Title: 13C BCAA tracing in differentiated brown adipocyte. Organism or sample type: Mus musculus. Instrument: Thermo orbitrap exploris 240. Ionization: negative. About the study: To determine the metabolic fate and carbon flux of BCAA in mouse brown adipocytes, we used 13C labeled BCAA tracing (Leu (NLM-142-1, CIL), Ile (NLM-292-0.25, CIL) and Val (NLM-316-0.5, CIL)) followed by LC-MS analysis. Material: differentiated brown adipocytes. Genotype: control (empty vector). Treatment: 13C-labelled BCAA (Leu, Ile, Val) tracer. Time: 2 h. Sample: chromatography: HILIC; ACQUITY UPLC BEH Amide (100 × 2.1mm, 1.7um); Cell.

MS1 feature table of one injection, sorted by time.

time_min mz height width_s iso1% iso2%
5.77 180.059 3.9e6 7 20 -
5.77 149.046 1.9e6 10 5 -
5.79 121.089 8.9e6 9 - -
5.79 141.017 3.2e6 7 - -
5.80 287.052 3.0e6 6 11 -
5.83 112.986 1.8e6 2 - -
5.83 101.024 1.4e6 10 - -
5.83 114.056 1.3e6 4 8 8
5.86 112.986 1.6e6 6 - -
5.90 112.986 1.9e6 6 - -
5.90 141.017 1.6e6 3 - -
5.92 134.047 3.7e6 3 5 -
5.92 151.061 1.5e6 26 - -
5.94 142.975 2.8e6 3 4 7
5.97 156.991 1.9e8 5 0 7
5.97 202.079 4.9e7 5 14 -
5.97 352.944 3.5e7 4 9 22
5.97 450.922 1.8e7 4 10 29
5.97 254.968 1.3e7 4 6 13
5.97 157.994 8.4e6 5 1 8
5.97 548.899 6.7e6 4 14 33
5.97 310.935 2.8e6 5 7 21
5.97 408.911 2.7e6 4 11 32
5.97 646.876 2.3e6 4 15 38
5.97 506.888 1.3e6 4 14 36
5.97 686.811 1.1e6 4 19 41
6.00 134.047 2.4e6 3 - -
6.08 89.024 2.4e6 3 - -
6.08 112.986 1.6e6 8 - -
6.19 89.024 2.3e6 9 - -
6.24 165.040 1.8e6 9 5 1
6.24 151.061 1.3e6 3 - -
6.26 141.017 7.3e6 10 - -
6.32 112.986 1.3e6 18 - -
6.33 108.012 8.6e6 3 2 5
6.33 420.118 3.2e6 3 13 -
6.33 89.024 2.5e6 10 - -
6.33 192.990 2.0e6 4 - -
6.35 374.094 1.1e6 4 11 -
6.36 245.043 3.4e6 4 7 -
6.36 118.051 1.2e6 7 4 -
6.37 158.009 1.4e6 3 - -
6.37 146.966 1.2e6 14 - -
6.40 88.040 4.7e6 3 - -
6.40 224.023 1.8e6 3 - -
6.40 195.051 1.3e6 3 - -
6.40 155.002 1.2e6 3 - -
6.42 212.065 6.7e6 3 - -
6.42 170.043 2.6e6 3 - -
6.42 376.071 2.2e6 3 - -
6.42 294.069 2.0e6 3 - -
6.42 458.074 1.7e6 3 - -
6.42 328.984 1.4e6 10 - -
6.42 130.062 1.3e6 3 - -
6.43 127.001 5.2e6 6 5 -
6.43 181.009 3.2e6 5 - -
6.44 141.017 3.4e8 5 4 1
6.44 305.023 1.9e8 5 9 2
6.44 202.079 1.8e8 5 15 -
6.44 387.026 1.4e8 5 11 2
6.44 223.020 1.1e8 6 6 1
6.44 469.029 8.6e7 4 13 3
6.44 551.032 5.2e7 4 15 3
6.44 633.035 2.7e7 4 19 4
6.44 715.039 1.5e7 4 21 6
6.44 142.020 1.4e7 4 19 2
6.44 656.997 8.3e6 4 14 3
6.44 574.994 7.5e6 5 18 3
6.44 427.018 6.7e6 6 12 3
6.44 797.042 6.0e6 4 19 -
6.44 739.000 5.3e6 4 17 5
6.44 291.008 3.9e6 5 8 -
6.44 821.003 3.6e6 3 24 -
6.44 373.010 3.3e6 5 9 -
6.44 615.995 2.9e6 3 8 -
6.44 697.998 2.4e6 4 22 -
6.44 455.013 2.3e6 4 - -
6.44 879.045 2.2e6 3 30 -
6.44 727.019 1.9e6 3 - -
6.44 768.021 1.9e6 3 - -
6.44 780.001 1.7e6 3 63 -
6.44 591.025 1.6e6 5 - -
6.44 809.023 1.6e6 3 - -
6.44 209.004 1.5e6 6 - -
6.44 750.981 1.4e6 4 - -
6.44 668.977 1.3e6 5 15 -
6.44 645.016 1.2e6 3 46 -
6.44 70.338 1.2e6 3 - -
6.44 533.992 1.2e6 5 42 -
6.44 891.025 1.1e6 3 - -
6.44 791.982 1.1e6 4 - -
6.44 838.044 1.1e6 3 - -
6.44 756.040 1.1e6 3 - -
6.46 345.015 1.1e7 6 10 2
6.46 263.013 7.1e6 6 6 -
6.46 509.022 5.2e6 5 17 -
6.46 492.990 4.8e6 6 13 -
6.46 410.987 4.0e6 6 11 4
6.46 686.018 1.9e6 3 42 -
6.46 850.024 1.6e6 3 - -
